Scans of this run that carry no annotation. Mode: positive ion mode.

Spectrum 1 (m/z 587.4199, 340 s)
M/Z,Relative intensity
587.4225,0.137
584.2740,0.020
571.3878,0.015
570.3946,0.057
569.3906,0.182
331.2492,0.016
201.1766,0.014
200.1720,0.117
199.1688,1.000
177.1108,0.025
133.0855,0.046
89.0584,0.059

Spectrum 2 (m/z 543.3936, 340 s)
M/Z,Relative intensity
543.3936,0.063
527.3685,0.010
526.3665,0.049
525.3633,0.177
201.1745,0.011
200.1722,0.114
199.1685,1.000
177.1104,0.025
133.0847,0.040
89.0588,0.047

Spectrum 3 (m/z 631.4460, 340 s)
M/Z,Relative intensity
631.4478,0.149
615.4277,0.013
614.4208,0.032
613.4174,0.102
463.2488,0.020
331.2481,0.011
200.1723,0.106
199.1686,1.000
177.1095,0.025
133.0852,0.063
89.0590,0.047

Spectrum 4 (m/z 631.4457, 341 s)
M/Z,Relative intensity
631.4467,0.316
615.4294,0.011
614.4190,0.059
613.4162,0.211
569.3907,0.011
331.2466,0.015
221.1377,0.011
200.1719,0.138
199.1687,1.000
177.1114,0.034
133.0857,0.057
89.0581,0.056

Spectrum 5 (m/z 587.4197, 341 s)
M/Z,Relative intensity
587.4190,0.123
584.2715,0.010
571.3987,0.015
570.3925,0.061
569.3906,0.149
419.2280,0.010
331.2460,0.010
201.1711,0.012
200.1726,0.130
199.1687,1.000
177.1122,0.018
133.0848,0.065
89.0585,0.048

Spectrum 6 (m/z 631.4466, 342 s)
M/Z,Relative intensity
631.4476,0.183
615.4286,0.011
614.4187,0.045
613.4155,0.144
463.2503,0.020
331.2454,0.011
243.1945,0.015
201.1736,0.011
200.1724,0.133
199.1690,1.000
177.1120,0.035
133.0854,0.061
89.0586,0.059

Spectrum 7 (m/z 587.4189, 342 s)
M/Z,Relative intensity
587.4186,0.142
584.2814,0.010
571.3953,0.014
570.3914,0.064
569.3893,0.186
419.2213,0.010
201.1738,0.012
200.1727,0.126
199.1689,1.000
177.1115,0.020
133.0846,0.058
89.0584,0.043

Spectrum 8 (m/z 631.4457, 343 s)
M/Z,Relative intensity
631.4468,0.154
615.4259,0.013
614.4234,0.040
613.4153,0.116
463.2499,0.011
331.2497,0.012
243.1952,0.015
201.1755,0.020
200.1721,0.147
199.1688,1.000
177.1115,0.024
133.0848,0.065
89.0586,0.058

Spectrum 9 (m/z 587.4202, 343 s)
M/Z,Relative intensity
587.4161,0.124
571.3982,0.012
570.3929,0.051
569.3890,0.168
375.2738,0.011
331.2475,0.011
200.1729,0.137
199.1687,1.000
177.1106,0.021
133.0851,0.045
89.0583,0.060

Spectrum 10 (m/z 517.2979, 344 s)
M/Z,Relative intensity
517.2982,1.000
504.0695,0.009
461.2512,0.010
460.2792,0.010
459.2911,0.037
454.1769,0.010
441.2773,0.009
439.2650,0.010
395.2445,0.009
384.7486,0.010
363.1610,0.044
319.1462,0.013
309.1874,0.009
277.2155,0.016
275.2084,0.011
266.9478,0.008
243.1550,0.011
200.1740,0.014
199.1693,0.041
199.1382,0.013
184.0741,0.030
178.9519,0.009
162.1322,0.017
144.0781,0.008
133.0854,0.010
129.0766,0.008
123.1172,0.009
121.1027,0.011

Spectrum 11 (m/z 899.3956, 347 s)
M/Z,Relative intensity
899.3917,1.000
897.4066,0.523
895.3839,0.062
840.3885,0.070
839.3815,0.249
837.3981,0.128
820.6077,0.128
820.5677,0.059
818.3812,0.081
780.3591,0.080
779.3405,0.065
760.0140,0.059
723.3985,0.062
719.3351,0.069
598.3073,0.061
434.2121,0.062
422.2282,0.061
337.2122,0.160
301.1653,0.061
199.1706,0.065
183.1143,0.084
181.0966,0.073
179.0843,0.101
177.1122,0.066
172.1219,0.058
155.0816,0.065
133.1031,0.077
85.0990,0.078

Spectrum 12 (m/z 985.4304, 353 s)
M/Z,Relative intensity
985.4330,1.000
983.5507,0.061
983.4512,0.616
982.4348,0.126
982.1380,0.085
981.5159,0.060
981.4135,0.139
926.4003,0.058
925.4013,0.139
923.4363,0.068
921.3912,0.085
816.6459,0.074
745.3425,0.090
644.0052,0.077
443.3314,0.058
424.2538,0.079
423.2609,0.074
410.2429,0.061
395.2222,0.065
385.1825,0.061
371.1613,0.140
363.2325,0.096
313.2733,0.061
304.2181,0.072
243.1614,0.071
167.0875,0.072
133.0748,0.058
115.0545,0.060

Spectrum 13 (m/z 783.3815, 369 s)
M/Z,Relative intensity
783.3793,0.800
781.8343,0.076
781.5198,0.096
781.4009,1.000
780.4128,0.077
780.3630,0.066
779.5115,0.065
779.4050,0.093
723.3542,0.296
722.3868,0.127
721.3801,0.157
661.3663,0.089
604.3187,0.089
603.3112,0.202
601.3361,0.084
543.2991,0.093
541.3123,0.088
483.2695,0.084
243.1205,0.074
233.1882,0.064
221.1385,0.080
177.1099,0.096
169.1047,0.107
147.1194,0.076
133.0865,0.199
121.0635,0.082
89.0564,0.150
87.0451,0.063

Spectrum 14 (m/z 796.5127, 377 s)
M/Z,Relative intensity
796.5124,1.000
794.9815,0.016
794.4810,0.036
793.9791,0.070
793.4798,0.058
792.5563,0.024
595.3303,0.022
291.2307,0.014
228.2034,0.018
227.1997,0.039
177.1118,0.019
133.0856,0.040
89.0592,0.023

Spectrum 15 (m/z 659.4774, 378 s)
M/Z,Relative intensity
659.4774,0.172
642.4510,0.038
641.4484,0.099
597.4200,0.011
463.2540,0.013
271.2256,0.011
229.2085,0.015
228.2038,0.157
227.2003,1.000
221.1387,0.018
177.1116,0.043
133.0851,0.068
89.0587,0.067

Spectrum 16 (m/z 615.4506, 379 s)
M/Z,Relative intensity
615.4520,0.143
598.4238,0.044
597.4216,0.127
419.2247,0.012
229.2077,0.013
228.2038,0.162
227.2003,1.000
221.1375,0.017
177.1118,0.035
133.0852,0.060
89.0585,0.063

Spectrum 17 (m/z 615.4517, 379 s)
M/Z,Relative intensity
615.4510,0.205
599.4273,0.016
598.4244,0.064
597.4210,0.185
553.3951,0.010
419.2253,0.011
359.2777,0.010
271.2267,0.011
265.1654,0.012
243.1516,0.010
229.2065,0.020
228.2032,0.181
227.2001,1.000
221.1377,0.021
199.1244,0.010
177.1119,0.041
133.0849,0.075
89.0586,0.057

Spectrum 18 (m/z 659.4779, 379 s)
M/Z,Relative intensity
659.4777,0.153
642.4520,0.036
641.4484,0.107
597.4218,0.014
463.2523,0.013
229.2060,0.017
228.2035,0.155
227.2002,1.000
221.1374,0.015
177.1112,0.032
133.0851,0.075
89.0585,0.068
87.0431,0.010

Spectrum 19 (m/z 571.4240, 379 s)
M/Z,Relative intensity
571.4239,0.098
554.3982,0.048
553.3956,0.167
375.1986,0.011
229.2062,0.016
228.2035,0.163
227.2002,1.000
221.1371,0.012
177.1105,0.024
133.0853,0.043
89.0586,0.039

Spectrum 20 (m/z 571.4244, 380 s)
M/Z,Relative intensity
571.4246,0.108
555.4003,0.013
554.3987,0.048
553.3947,0.170
229.2066,0.016
228.2037,0.177
227.2003,1.000
221.1403,0.011
177.1120,0.027
133.0850,0.050
89.0587,0.043

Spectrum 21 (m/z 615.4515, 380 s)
M/Z,Relative intensity
615.4503,0.149
599.4285,0.012
598.4251,0.046
597.4212,0.129
553.3969,0.011
419.2249,0.015
229.2065,0.018
228.2038,0.148
227.2001,1.000
221.1400,0.014
177.1109,0.035
133.0856,0.064
89.0588,0.049

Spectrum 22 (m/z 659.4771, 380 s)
M/Z,Relative intensity
659.4775,0.163
642.4469,0.031
641.4473,0.100
597.4205,0.015
463.2531,0.015
359.2805,0.011
229.2059,0.011
228.2040,0.164
227.2003,1.000
177.1112,0.030
133.0846,0.065
89.0588,0.059

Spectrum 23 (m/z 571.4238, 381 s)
M/Z,Relative intensity
571.4240,0.098
554.3978,0.052
553.3951,0.159
229.2071,0.019
228.2033,0.157
227.2001,1.000
221.1379,0.011
177.1134,0.020
133.0850,0.052
89.0587,0.042

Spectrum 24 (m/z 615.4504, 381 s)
M/Z,Relative intensity
615.4518,0.147
598.4222,0.036
597.4219,0.136
553.3960,0.012
419.2258,0.012
229.2068,0.015
228.2039,0.150
227.2003,1.000
177.1120,0.029
133.0851,0.057
89.0588,0.051

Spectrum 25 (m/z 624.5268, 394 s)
M/Z,Relative intensity
622.0295,0.829
558.0153,0.028
540.0059,0.056
477.9893,0.023
475.9939,0.021
455.9857,0.015
413.9771,0.017
393.9687,0.022
351.9604,0.011
331.9535,0.019
329.9575,0.011
325.2628,0.026
324.2590,0.184
323.2556,1.000
290.9274,0.011
289.9412,0.013
287.9483,0.011
269.9357,0.015
247.9323,0.014
245.9364,0.024

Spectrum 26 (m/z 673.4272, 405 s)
M/Z,Relative intensity
671.9247,0.146
671.4299,0.221
671.3846,0.269
670.3952,0.354
648.4216,0.140
643.3905,0.160
613.3842,0.241
564.3372,0.157
491.3403,0.269
417.3035,0.218
415.2501,0.153
375.1951,0.140
373.2748,0.157
357.2818,0.160
343.2256,0.262
309.2762,0.153
299.2586,0.225
291.2231,0.157
283.2676,0.140
255.2320,0.279
247.1994,0.221
227.2004,1.000
177.1254,0.170
161.1284,0.163
149.1003,0.136
133.0846,0.765
109.0987,0.160
89.0597,0.309

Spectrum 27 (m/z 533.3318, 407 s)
M/Z,Relative intensity
533.3314,1.000
531.3825,0.483
531.3135,0.082
530.8565,0.066
530.3578,0.034
527.3381,0.034
522.8404,0.073
522.3362,0.068
381.2553,0.051
337.2493,0.033
325.2769,0.033
308.7791,0.040
256.2360,0.094
255.2300,0.827
231.2154,0.032
227.1963,0.052
211.2097,0.032
210.1172,0.049
210.0580,0.031
188.1070,0.064
177.1135,0.104
166.0870,0.034
146.0962,0.036
144.0878,0.033
133.0842,0.139
131.0693,0.051
89.0573,0.105
85.0988,0.060

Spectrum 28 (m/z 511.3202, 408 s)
M/Z,Relative intensity
511.3196,1.000
509.3318,0.043
508.8430,0.025
500.8226,0.032
500.3361,0.045
457.2917,0.021
395.2382,0.020
327.2046,0.020
315.1711,0.019
308.2303,0.020
290.1837,0.024
288.1713,0.025
276.1561,0.019
256.2337,0.163
255.2314,0.844
237.1783,0.022
227.2023,0.090
211.2034,0.025
189.1432,0.019
185.0327,0.019
177.1098,0.080
175.0990,0.020
133.0857,0.056
131.0688,0.029
117.0885,0.023
102.0666,0.019
89.0587,0.106
85.0997,0.045

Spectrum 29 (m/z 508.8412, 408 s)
M/Z,Relative intensity
508.8385,0.047
507.2902,0.112
506.3019,0.040
503.9756,0.030
500.3257,0.078
387.2516,0.021
331.2668,0.036
327.2113,0.025
293.1924,0.024
257.2381,0.027
256.2344,0.228
255.2321,1.000
232.1273,0.041
227.2010,0.091
219.1222,0.023
211.2038,0.087
177.1135,0.062
175.1311,0.043
166.0860,0.040
155.0980,0.029
139.0733,0.027
133.0852,0.107
131.0667,0.044
123.1174,0.025
115.0744,0.027
89.0581,0.153
87.0438,0.048
85.9902,0.030

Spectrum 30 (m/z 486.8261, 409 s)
M/Z,Relative intensity
478.8157,0.029
478.3109,0.071
373.2118,0.040
359.2506,0.020
353.2722,0.036
346.7381,0.017
315.7228,0.027
257.2442,0.025
256.2357,0.177
255.2316,1.000
254.1645,0.019
245.2252,0.019
233.2226,0.030
232.1261,0.020
227.2093,0.018
211.2061,0.055
210.1185,0.049
185.1113,0.016
177.1132,0.045
175.0914,0.016
149.0925,0.015
133.0858,0.116
123.1134,0.023
107.0866,0.016
95.0847,0.028
89.0585,0.103

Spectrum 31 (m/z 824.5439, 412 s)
M/Z,Relative intensity
824.5437,1.000
821.5967,0.014
820.5910,0.023
595.3289,0.017
256.2348,0.029
255.2303,0.034

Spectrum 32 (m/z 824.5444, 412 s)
M/Z,Relative intensity
824.5440,1.000
821.5945,0.016
820.5909,0.026
595.3323,0.021
256.2367,0.020
255.2314,0.033

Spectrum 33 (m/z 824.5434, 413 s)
M/Z,Relative intensity
824.5437,1.000
821.5993,0.018
820.5955,0.020
596.3356,0.012
595.3315,0.020
256.2347,0.034
255.2330,0.039

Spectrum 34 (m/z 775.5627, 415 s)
M/Z,Relative intensity
775.5623,0.216
759.5332,0.011
758.5373,0.022
757.5327,0.061
713.5026,0.013
551.3032,0.019
299.2574,0.011
257.2361,0.014
256.2357,0.170
255.2316,1.000
221.1372,0.012
177.1116,0.025
133.0856,0.077
89.0591,0.063

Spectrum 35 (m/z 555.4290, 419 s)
M/Z,Relative intensity
555.4297,0.072
538.4032,0.052
537.3996,0.155
331.1716,0.013
257.2383,0.018
256.2346,0.173
255.2313,1.000
177.1100,0.015
133.0851,0.028
89.0585,0.026

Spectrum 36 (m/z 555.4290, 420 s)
M/Z,Relative intensity
555.4278,0.070
538.4035,0.059
537.3997,0.166
257.2392,0.017
256.2348,0.178
255.2312,1.000
177.1108,0.014
133.0851,0.026
89.0589,0.028

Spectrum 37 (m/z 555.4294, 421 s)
M/Z,Relative intensity
555.4283,0.071
539.4033,0.011
538.4044,0.052
537.4002,0.159
331.1738,0.010
257.2379,0.015
256.2345,0.171
255.2315,1.000
177.1125,0.021
133.0840,0.026
89.0583,0.021

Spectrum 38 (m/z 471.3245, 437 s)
M/Z,Relative intensity
471.3299,1.000
469.3712,0.064
469.3136,0.073
469.1938,0.034
468.3542,0.034
468.3016,0.028
457.2665,0.064
456.5477,0.060
414.3246,0.030
413.3431,0.051
411.1927,0.043
407.1289,0.039
406.1871,0.059
388.1558,0.048
366.2648,0.041
349.3132,0.041
348.2917,0.057
325.2839,0.035
287.2791,0.030
256.1547,0.048
252.1876,0.062
231.9948,0.043
223.1741,0.057
159.1124,0.041
133.0823,0.037
109.0969,0.039

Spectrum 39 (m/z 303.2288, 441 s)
M/Z,Relative intensity
303.2258,1.000
301.3024,0.292
301.1325,0.292
266.1608,0.302
203.0718,0.240
162.9079,0.219
155.0912,0.333
151.0898,0.271
150.9357,0.198
145.1015,0.229
117.0655,0.240
80.0463,0.302

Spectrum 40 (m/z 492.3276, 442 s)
M/Z,Relative intensity
490.3834,0.030
489.2685,0.049
481.2704,0.034
433.2944,0.025
433.2646,0.034
413.2543,0.025
366.7999,0.037
341.2969,0.027
313.2842,0.029
286.2790,0.027
284.2637,0.196
283.2651,1.000
240.2480,0.039
239.2387,0.066
225.1799,0.026
210.1184,0.075
199.1696,0.034
184.0681,0.024
177.1092,0.055
171.1355,0.147
137.1135,0.024
133.0887,0.106
131.0665,0.028
124.0828,0.024
95.0844,0.044
89.0581,0.106
87.0463,0.029
86.1015,0.029

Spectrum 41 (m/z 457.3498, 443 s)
M/Z,Relative intensity
457.3487,1.000
455.3320,0.050
455.2831,0.020
441.3403,0.020
415.2477,0.028
340.2079,0.041
323.3534,0.023
307.2645,0.048
307.2080,0.032
284.2654,0.154
283.2645,0.560
282.0178,0.026
265.1689,0.035
240.1540,0.024
221.1311,0.020
203.1620,0.029
201.1142,0.026
199.1193,0.055
186.1198,0.020
177.1119,0.148
173.1267,0.021
155.0941,0.029
135.0837,0.033
133.0858,0.199
117.0867,0.031
95.0857,0.075
89.0584,0.275
86.1062,0.026

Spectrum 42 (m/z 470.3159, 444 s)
M/Z,Relative intensity
470.3174,0.034
466.7690,0.025
442.3057,0.023
437.2289,0.021
415.2566,0.020
352.2051,0.019
333.1888,0.039
307.7190,0.023
284.2632,0.176
283.2619,1.000
283.1965,0.020
276.1658,0.034
239.2363,0.027
237.2182,0.021
227.1954,0.023
210.1148,0.062
194.1409,0.022
188.0905,0.028
178.0305,0.024
175.1482,0.019
166.0867,0.032
149.1301,0.019
144.0711,0.023
133.0831,0.030
109.1001,0.028
99.1130,0.024
89.0589,0.079
85.0987,0.028

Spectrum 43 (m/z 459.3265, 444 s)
M/Z,Relative intensity
457.3505,0.297
457.2646,0.017
369.2833,0.015
353.2164,0.032
310.3105,0.021
307.2624,0.018
285.2685,0.017
284.2679,0.182
283.2635,1.000
239.2460,0.018
231.1776,0.014
222.1369,0.014
221.1393,0.015
184.8815,0.017
177.1127,0.125
175.0963,0.034
165.0898,0.027
155.0938,0.026
133.1503,0.014
133.0843,0.213
131.0683,0.035
126.0962,0.017
121.0999,0.015
120.0795,0.015
104.9348,0.021
99.1141,0.025
89.0593,0.273
87.0429,0.017

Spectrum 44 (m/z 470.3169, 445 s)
M/Z,Relative intensity
470.3188,0.056
437.2334,0.032
307.2209,0.041
285.2711,0.068
284.2660,0.209
283.2622,1.000
283.1444,0.029
281.2500,0.031
240.2386,0.047
239.2363,0.096
221.1433,0.073
210.1155,0.029
205.0960,0.083
196.1261,0.031
188.1035,0.085
188.0711,0.054
177.1115,0.038
166.0918,0.078
164.1975,0.040
146.0896,0.029
144.0763,0.086
133.0843,0.087
119.0840,0.029
106.0047,0.037
95.0901,0.032
89.0590,0.100
89.0323,0.040
81.0681,0.039

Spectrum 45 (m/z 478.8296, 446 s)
M/Z,Relative intensity
435.2341,0.024
377.2226,0.026
329.2221,0.023
285.2087,0.027
284.2657,0.173
283.2619,1.000
262.9165,0.023
253.0417,0.021
239.2386,0.038
219.1950,0.026
214.1232,0.023
199.1747,0.025
199.1280,0.037
199.0424,0.026
178.1169,0.034
177.1104,0.051
171.1346,0.038
155.0949,0.023
153.0559,0.028
133.0850,0.107
131.0679,0.034
130.0748,0.021
124.0779,0.024
119.0841,0.024
110.1015,0.022
95.0839,0.043
89.0586,0.220
87.0484,0.021

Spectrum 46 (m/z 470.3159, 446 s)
M/Z,Relative intensity
470.3114,0.028
468.3240,0.033
467.2987,0.032
465.2679,0.034
423.3488,0.028
329.7401,0.028
323.3792,0.033
297.2478,0.047
284.2670,0.165
283.2612,1.000
265.1653,0.033
240.2389,0.046
239.2336,0.140
227.1754,0.029
206.1045,0.039
205.0975,0.054
188.0733,0.078
177.1179,0.052
159.0926,0.040
155.9659,0.030
146.0616,0.040
144.0690,0.026
134.0847,0.030
133.0845,0.149
127.1491,0.033
123.1222,0.031
109.0988,0.037
89.0597,0.104

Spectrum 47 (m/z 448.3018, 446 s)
M/Z,Relative intensity
385.2891,0.050
371.3169,0.052
285.2751,0.073
284.2673,0.077
283.2619,1.000
283.1719,0.052
279.1330,0.054
267.1698,0.069
255.2324,0.064
239.2378,0.218
222.2348,0.102
203.0423,0.060
195.1218,0.056
183.1715,0.085
171.1364,0.094
165.0533,0.067
151.1060,0.073
134.0855,0.056
133.0832,0.056
129.0659,0.058
123.1205,0.067
113.0968,0.048
98.9843,0.110
97.1053,0.081
95.0854,0.077
89.0569,0.276
85.0992,0.064
83.0840,0.091

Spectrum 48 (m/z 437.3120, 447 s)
M/Z,Relative intensity
435.3134,0.029
377.2717,0.043
328.1514,0.022
284.2659,0.163
283.2613,1.000
261.2575,0.022
255.2421,0.030
240.2407,0.057
239.2348,0.047
221.1419,0.089
206.1692,0.022
199.1222,0.024
193.9564,0.024
190.1488,0.041
177.1133,0.084
159.0911,0.024
149.1316,0.022
146.0925,0.023
135.0938,0.025
133.0855,0.256
107.0654,0.033
98.9838,0.116
97.0985,0.069
92.0917,0.022
89.0582,0.234
87.0413,0.065
85.0983,0.036
80.0562,0.028

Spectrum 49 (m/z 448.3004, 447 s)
M/Z,Relative intensity
333.1705,0.039
330.2348,0.042
329.1860,0.078
316.2903,0.051
285.2686,0.089
284.2617,0.145
283.2621,1.000
281.1557,0.073
281.0877,0.044
265.2541,0.036
255.2271,0.041
239.2352,0.107
201.1597,0.042
183.1711,0.068
171.1373,0.103
166.0917,0.054
141.1647,0.074
133.0815,0.062
127.1522,0.051
121.0908,0.042
109.1026,0.129
98.9812,0.120
97.1043,0.049
90.0627,0.046
89.0571,0.089
87.0448,0.052
83.0862,0.046
81.0690,0.045

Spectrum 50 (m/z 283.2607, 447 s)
M/Z,Relative intensity
283.2649,1.000
266.2110,0.108
264.2374,0.075
242.2839,0.156
232.8975,0.119
226.1826,0.095
208.8760,0.088
191.1775,0.092
190.8707,0.085
176.1438,0.098
162.1398,0.071
153.1217,0.108
151.1494,0.085
149.1363,0.071
147.1199,0.095
133.0869,0.102
127.1317,0.068
125.0925,0.102
112.1132,0.075
111.1096,0.125
111.0808,0.102
100.1194,0.129
98.1028,0.098
97.0700,0.129
81.0742,0.105

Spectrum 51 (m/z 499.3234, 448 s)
M/Z,Relative intensity
499.3276,1.000
497.3382,0.094
466.2064,0.040
441.3224,0.052
381.3052,0.071
377.2329,0.043
307.2648,0.058
299.2673,0.035
283.2619,0.110
273.1095,0.039
263.2325,0.037
261.2597,0.042
256.2301,0.035
235.0913,0.034
227.2015,0.039
221.1301,0.034
207.1682,0.033
183.1213,0.035
177.1121,0.064
170.9765,0.035
135.1179,0.038
133.0812,0.062
127.1094,0.047
123.1143,0.038
121.1021,0.038
96.0878,0.043
95.0796,0.045
81.0686,0.033

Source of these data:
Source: Homo sapiens
Instrument: maXis
Study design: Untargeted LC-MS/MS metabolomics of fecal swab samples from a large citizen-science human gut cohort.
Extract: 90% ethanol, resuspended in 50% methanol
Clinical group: unhealthy (not otherwise specified)
Material: feces
Title: AmericanGut3K dataset
